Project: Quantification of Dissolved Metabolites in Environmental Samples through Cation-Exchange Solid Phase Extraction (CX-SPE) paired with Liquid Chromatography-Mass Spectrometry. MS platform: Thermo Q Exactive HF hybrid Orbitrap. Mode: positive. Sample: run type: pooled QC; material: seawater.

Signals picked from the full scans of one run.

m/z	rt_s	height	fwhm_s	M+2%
310.877	1289	7.8e4	190	-
162.929	1289	7.0e4	187	-
292.876	1289	4.1e4	165	-
402.883	1289	3.1e4	157	-
308.886	1289	2.7e4	78	-
184.181	1289	1.8e4	78	-
98.061	1290	2.1e4	118	-
140.972	1290	2.0e4	219	-
326.852	1290	2.0e4	96	-
273.960	1290	1.7e4	106	-
101.108	1292	1.4e5	4	-
102.067	1292	1.4e5	4	-
141.102	1292	1.4e5	5	-
144.077	1292	1.3e5	4	-
143.082	1292	1.3e5	6	-
96.081	1292	1.3e5	5	-
123.092	1292	1.2e5	4	-
148.087	1292	1.0e5	4	-
76.076	1292	8.9e4	4	-
110.060	1292	7.9e4	4	-
195.088	1292	6.8e4	4	-
86.072	1292	6.7e4	5	-
